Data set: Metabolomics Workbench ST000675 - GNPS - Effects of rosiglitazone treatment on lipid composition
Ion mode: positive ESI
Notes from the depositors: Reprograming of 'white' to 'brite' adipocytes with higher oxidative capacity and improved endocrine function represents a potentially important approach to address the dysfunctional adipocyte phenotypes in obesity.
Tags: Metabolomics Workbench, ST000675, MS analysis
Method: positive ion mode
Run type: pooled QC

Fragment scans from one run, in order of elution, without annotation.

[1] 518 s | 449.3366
59.065 / 4624
449.332 / 10000

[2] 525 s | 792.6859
88.114 / 2463
89.120 / 62
112.087 / 69
184.075 / 148
308.290 / 154
308.304 / 154
369.346 / 210
387.303 / 416
592.483 / 160
603.558 / 179
607.557 / 215
725.682 / 59
792.686 / 10000

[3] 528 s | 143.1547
59.063 / 1727
60.050 / 727
60.059 / 198
83.053 / 544
84.084 / 1257
101.109 / 1544
102.093 / 2296
143.157 / 10000

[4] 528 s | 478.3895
88.113 / 10000
478.388 / 7109

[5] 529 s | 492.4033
102.129 / 10000
307.118 / 704
363.174 / 4121
369.024 / 2059
397.081 / 1335
475.297 / 3108
475.309 / 876

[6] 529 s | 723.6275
59.063 / 1354
74.099 / 427
264.273 / 1129
323.221 / 430
369.346 / 276
370.356 / 737
372.361 / 277
495.283 / 959
580.355 / 346
608.567 / 886
632.638 / 1248
650.636 / 1527
663.540 / 617
706.496 / 3455
723.618 / 10000

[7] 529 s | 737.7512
59.066 / 238
88.113 / 2815
264.271 / 392
347.262 / 67
431.270 / 150
432.278 / 84
481.338 / 59
579.535 / 443
579.560 / 65
602.635 / 66
614.602 / 67
614.630 / 224
632.633 / 2169
638.635 / 114
638.676 / 68
650.644 / 851
650.675 / 69
684.568 / 212
702.571 / 340
702.595 / 72
720.586 / 254
735.385 / 73
737.746 / 10000

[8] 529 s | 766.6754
88.114 / 10000
100.114 / 524
101.109 / 1842
102.130 / 3570
109.101 / 820
261.150 / 423
282.283 / 879
308.284 / 1379
361.282 / 1991
381.311 / 3066
577.511 / 1258
581.543 / 1578
660.650 / 1346
706.598 / 2782
749.528 / 1433

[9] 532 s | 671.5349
83.088 / 77
285.174 / 285
287.259 / 286
303.186 / 147
342.311 / 1404
369.353 / 810
370.349 / 1216
371.365 / 1299
411.347 / 854
412.354 / 513
425.355 / 261
425.388 / 695
426.364 / 348
454.386 / 718
454.406 / 2079
510.446 / 381
636.612 / 213
654.620 / 862
671.534 / 10000

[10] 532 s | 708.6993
59.063 / 1289
263.235 / 107
264.266 / 127
265.250 / 51
409.334 / 923
411.348 / 1655
435.346 / 1464
437.366 / 262
463.377 / 399
465.395 / 96
491.407 / 309
519.446 / 161
521.457 / 164
547.472 / 318
575.502 / 1539
603.537 / 415
632.636 / 366
650.645 / 110
691.584 / 107
706.426 / 62
708.695 / 10000

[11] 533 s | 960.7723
201.163 / 222
265.247 / 226
269.225 / 456
285.224 / 499
291.215 / 237
337.272 / 543
339.294 / 256
597.500 / 638
599.509 / 3923
621.483 / 1059
623.510 / 2772
625.512 / 1043
625.533 / 261
643.494 / 265
645.494 / 619
704.461 / 369
845.683 / 404
856.576 / 305
925.727 / 10000
942.801 / 214

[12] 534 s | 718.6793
264.270 / 2856
282.277 / 1809
369.335 / 1056
369.357 / 235
602.589 / 749
614.630 / 1210
632.595 / 461
632.635 / 10000
650.641 / 3069
650.661 / 1456
718.682 / 2617

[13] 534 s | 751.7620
59.065 / 295
88.113 / 1238
89.114 / 326
101.106 / 161
102.128 / 3861
264.270 / 473
265.274 / 281
282.278 / 215
369.358 / 184
432.360 / 757
524.470 / 176
632.638 / 2218
633.635 / 1149
634.646 / 2335
648.475 / 195
650.642 / 212
650.655 / 684
651.659 / 342
652.664 / 694
664.700 / 148
698.601 / 203
698.671 / 355
709.384 / 391
710.333 / 357
710.382 / 2947
716.589 / 154
734.512 / 468
751.766 / 10000

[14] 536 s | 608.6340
88.116 / 573
102.124 / 231
268.299 / 2449
286.317 / 1394
340.344 / 1198
590.619 / 1538
590.648 / 557
591.369 / 557
591.599 / 929
608.629 / 10000

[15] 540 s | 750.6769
88.114 / 2566
310.310 / 705
432.354 / 614
709.382 / 7983
709.468 / 178
715.685 / 179
732.628 / 181
750.671 / 10000

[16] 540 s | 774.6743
88.080 / 152
88.113 / 1969
111.093 / 57
184.066 / 440
184.086 / 220
213.168 / 79
296.106 / 93
297.104 / 186
369.111 / 312
689.582 / 852
712.582 / 433
715.460 / 434
756.547 / 2008
774.672 / 10000

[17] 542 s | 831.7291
88.113 / 2588
89.120 / 250
184.074 / 760
519.416 / 803
519.444 / 4116
520.446 / 7221
520.479 / 402
534.417 / 1018
536.450 / 612
573.476 / 1476
573.500 / 422
574.482 / 633
599.506 / 2804
600.502 / 5842
600.529 / 1511
602.490 / 649
602.523 / 1297
603.544 / 216
661.565 / 906
724.362 / 711
758.565 / 728
760.659 / 486
796.640 / 746
814.660 / 4149
831.730 / 10000

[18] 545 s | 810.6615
184.072 / 5530
311.257 / 1087
465.395 / 4976
465.410 / 798
489.401 / 7674
491.402 / 1366
495.416 / 823
495.450 / 686
509.413 / 1113
511.384 / 2229
523.463 / 3665
537.414 / 857
537.454 / 10000
543.440 / 1149
565.472 / 5277
593.498 / 1201
593.536 / 901
597.485 / 1205
599.502 / 3319
599.533 / 1207
621.492 / 1229
623.498 / 3890
750.471 / 1351
750.614 / 1351
775.589 / 1373
793.614 / 1041
793.643 / 1041
793.672 / 1736

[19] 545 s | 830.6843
88.114 / 2560
339.289 / 540
369.344 / 352
471.058 / 531
519.439 / 10000
521.457 / 8695
547.465 / 1731
547.485 / 572
571.483 / 438
573.461 / 586
573.479 / 1347
574.490 / 967
575.501 / 1115
585.433 / 710
599.486 / 1227
599.509 / 2424
601.498 / 929
601.517 / 2788
603.537 / 631
613.484 / 545
627.527 / 459
647.489 / 1213
647.512 / 466
686.646 / 384
753.387 / 705
795.657 / 1241
813.667 / 2562
813.700 / 872

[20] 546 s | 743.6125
59.062 / 341
685.545 / 1451
708.475 / 2213
743.618 / 10000

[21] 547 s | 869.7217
179.138 / 104
179.144 / 101
275.202 / 189
277.216 / 363
575.504 / 1029
587.469 / 75
589.487 / 665
596.442 / 76
613.482 / 1171
615.500 / 51
711.578 / 124
782.596 / 681
851.759 / 121
869.714 / 10000

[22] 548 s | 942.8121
261.222 / 95
575.519 / 141
576.516 / 95
577.517 / 145
597.482 / 110
597.511 / 110
599.497 / 220
600.537 / 85
602.517 / 102
603.505 / 83
603.531 / 303
605.529 / 132
623.479 / 86
624.507 / 91
625.514 / 194
626.521 / 86
627.519 / 212
651.512 / 88
861.716 / 106
879.743 / 1571
882.586 / 123
906.747 / 125
907.768 / 2438
924.806 / 236
942.805 / 10000

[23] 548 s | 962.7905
267.207 / 219
285.220 / 230
309.217 / 289
339.290 / 551
599.502 / 888
601.519 / 4861
617.507 / 203
623.504 / 889
625.521 / 1639
627.537 / 545
645.491 / 487
647.509 / 415
665.513 / 254
671.502 / 223
927.743 / 10000
944.768 / 216
945.755 / 251

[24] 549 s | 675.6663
360.352 / 3630
640.629 / 10000
658.639 / 275
675.666 / 1351

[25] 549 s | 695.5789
309.243 / 281
327.252 / 901
369.351 / 2300
579.533 / 359
580.535 / 10000
695.584 / 8530

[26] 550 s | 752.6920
59.062 / 171
59.069 / 99
74.103 / 89
88.078 / 217
88.114 / 2102
89.121 / 73
365.150 / 74
366.164 / 148
369.355 / 494
383.156 / 176
383.170 / 50
752.683 / 10000

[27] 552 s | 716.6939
59.064 / 2089
385.007 / 54
711.585 / 74
716.691 / 10000

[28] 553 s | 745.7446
88.079 / 312
88.114 / 6494
184.080 / 159
369.350 / 225
370.360 / 225
604.544 / 288
687.584 / 921
745.742 / 10000

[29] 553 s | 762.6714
343.259 / 236
463.382 / 1069
465.394 / 6976
491.410 / 3245
517.419 / 367
519.439 / 2653
545.458 / 3021
547.472 / 565
573.488 / 3614
575.499 / 301
601.500 / 254
601.524 / 806
680.620 / 10000
702.589 / 205
702.612 / 249
745.636 / 945

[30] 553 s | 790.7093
88.112 / 4853
102.132 / 5296
111.093 / 2008
184.075 / 10000
369.354 / 7019
370.351 / 611
493.387 / 2821
575.518 / 1524
605.558 / 5470
686.648 / 4992
689.586 / 4168
730.566 / 2575
756.538 / 3493
772.539 / 5296
773.654 / 2649

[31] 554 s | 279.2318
54.990 / 325
57.073 / 297
67.057 / 374
81.070 / 317
95.089 / 403
98.976 / 8731
121.029 / 469
123.119 / 243
149.023 / 10000
153.083 / 287
158.016 / 324
158.997 / 4781
159.034 / 5535
171.039 / 203
173.049 / 509
201.046 / 4256
205.087 / 871
219.057 / 1537
219.093 / 1752
279.233 / 2098

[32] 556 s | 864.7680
243.208 / 212
261.222 / 643
313.272 / 319
499.452 / 166
517.464 / 225
545.453 / 173
547.474 / 308
549.480 / 340
551.502 / 3030
564.465 / 411
565.477 / 1030
566.488 / 457
569.451 / 192
573.489 / 3425
575.521 / 549
577.516 / 1183
579.516 / 164
590.473 / 271
590.487 / 399
591.493 / 1470
593.506 / 362
619.505 / 231
811.709 / 410
811.735 / 413
829.728 / 8027
847.691 / 252
847.722 / 592
864.758 / 10000

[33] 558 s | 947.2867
59.062 / 390
601.531 / 192
603.545 / 128
664.490 / 471
690.495 / 286
883.762 / 466
947.287 / 10000

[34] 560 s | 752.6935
88.114 / 10000
89.112 / 777
452.367 / 350
452.390 / 1400
453.377 / 5081
454.393 / 3159
466.398 / 1423
467.385 / 356
469.421 / 714
470.353 / 1071
479.383 / 360
492.421 / 2557
507.424 / 2780
534.462 / 1902
548.482 / 1928
562.505 / 1172
563.488 / 781
577.507 / 594

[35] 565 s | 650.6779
88.113 / 123
135.119 / 62
163.149 / 114
263.239 / 116
264.271 / 576
268.304 / 390
278.275 / 60
282.312 / 1742
286.313 / 91
296.331 / 441
300.321 / 315
300.339 / 227
333.290 / 98
354.378 / 67
368.388 / 480
370.360 / 69
371.357 / 172
372.371 / 345
382.405 / 175
469.402 / 77
563.410 / 637
614.632 / 177
632.594 / 135
632.633 / 689
632.666 / 2795
633.641 / 375
633.669 / 435
650.682 / 10000

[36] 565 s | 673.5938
135.115 / 231
147.119 / 286
149.130 / 210
161.133 / 433
215.179 / 223
217.195 / 213
229.193 / 342
243.208 / 421
247.239 / 220
305.246 / 1003
367.339 / 1652
369.352 / 10000
673.594 / 8311

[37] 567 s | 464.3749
74.099 / 6431
147.061 / 511
429.080 / 2622
431.094 / 5254
447.096 / 4907
447.122 / 5352
464.368 / 10000

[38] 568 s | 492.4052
60.082 / 397
88.111 / 360
102.128 / 10000
251.048 / 203
307.109 / 817
363.170 / 941
363.189 / 366
369.010 / 799
383.033 / 376
397.080 / 510
411.089 / 389
411.108 / 1038
419.233 / 655
419.256 / 262
475.213 / 418
475.300 / 1235
475.318 / 418
492.406 / 4614

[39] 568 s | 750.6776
88.114 / 1433
229.187 / 64
239.237 / 57
313.277 / 94
365.314 / 71
451.363 / 67
451.386 / 202
453.393 / 113
477.396 / 424
479.412 / 154
491.411 / 94
493.421 / 176
505.434 / 188
521.453 / 79
535.475 / 90
549.485 / 925
563.511 / 211
575.498 / 114
577.521 / 154
577.547 / 74
591.541 / 232
715.611 / 170
715.659 / 174
733.654 / 158
743.597 / 58
750.671 / 10000

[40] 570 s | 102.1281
57.074 / 92
58.069 / 1813
60.048 / 4250
60.084 / 1164
72.083 / 307
74.098 / 1241
102.129 / 10000

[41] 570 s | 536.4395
95.087 / 1449
109.099 / 776
121.099 / 654
133.097 / 343
137.131 / 1392
142.086 / 354
143.083 / 356
147.065 / 1776
171.119 / 1749
187.147 / 1219
265.032 / 1451
281.051 / 10000
341.020 / 4116
415.031 / 6055
467.358 / 2571
503.109 / 6001
519.141 / 1693
536.447 / 8799

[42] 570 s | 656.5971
135.118 / 200
147.115 / 385
161.130 / 403
253.214 / 343
271.218 / 213
271.230 / 317
281.012 / 482
299.024 / 335
309.045 / 601
337.072 / 218
369.351 / 10000
495.439 / 384
591.375 / 1370
621.410 / 376
621.432 / 510
639.432 / 218
639.576 / 1433
656.595 / 2512

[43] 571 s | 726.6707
88.112 / 1069
95.089 / 229
425.365 / 346
439.380 / 3087
453.393 / 8026
467.410 / 9963
481.426 / 9842
495.439 / 2798
509.454 / 10000
523.471 / 1290
537.487 / 5917
691.639 / 530

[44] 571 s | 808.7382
59.065 / 142
88.112 / 2039
184.072 / 236
495.438 / 202
505.293 / 102
523.453 / 52
523.471 / 313
535.435 / 131
549.489 / 501
551.470 / 80
551.503 / 835
551.536 / 80
577.520 / 2073
578.534 / 109
579.528 / 382
605.536 / 84
605.568 / 112
625.508 / 85
739.435 / 62
749.501 / 124
749.532 / 62
767.651 / 63
773.615 / 536
791.648 / 383
791.710 / 64
808.728 / 10000

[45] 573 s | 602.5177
88.115 / 3757
525.220 / 322
602.522 / 10000

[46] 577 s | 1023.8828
184.073 / 1182
657.448 / 85
659.462 / 142
741.635 / 150
767.649 / 143
821.652 / 126
845.662 / 64
988.840 / 69
1006.599 / 105
1023.882 / 10000

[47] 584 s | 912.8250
88.114 / 262
599.505 / 339
601.521 / 10000
603.537 / 532
613.483 / 369
615.499 / 297
895.740 / 1915

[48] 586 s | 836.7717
88.114 / 3110
521.463 / 64
523.472 / 156
549.487 / 663
551.503 / 232
563.464 / 92
577.516 / 2399
605.552 / 233
819.713 / 69
836.763 / 10000

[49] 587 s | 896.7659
261.220 / 55
263.236 / 74
337.272 / 51
467.378 / 80
493.393 / 55
551.497 / 68
597.486 / 534
598.492 / 1222
599.494 / 2267
600.507 / 1140
601.508 / 1176
861.719 / 162
879.732 / 1779
896.760 / 10000

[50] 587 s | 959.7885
59.063 / 589
797.661 / 55
798.640 / 83
798.678 / 55
874.696 / 1338
874.723 / 379
899.685 / 347
899.722 / 132
899.754 / 132
901.702 / 191
901.730 / 264
924.812 / 148
959.780 / 10000

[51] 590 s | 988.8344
88.113 / 1542
214.136 / 53
599.496 / 176
677.549 / 104
677.587 / 156
683.297 / 63
821.472 / 172
824.692 / 379
833.514 / 69
863.550 / 141
893.504 / 167
907.514 / 181
907.535 / 168
953.587 / 185
953.738 / 74
971.650 / 112
971.675 / 149
971.802 / 75
988.836 / 10000
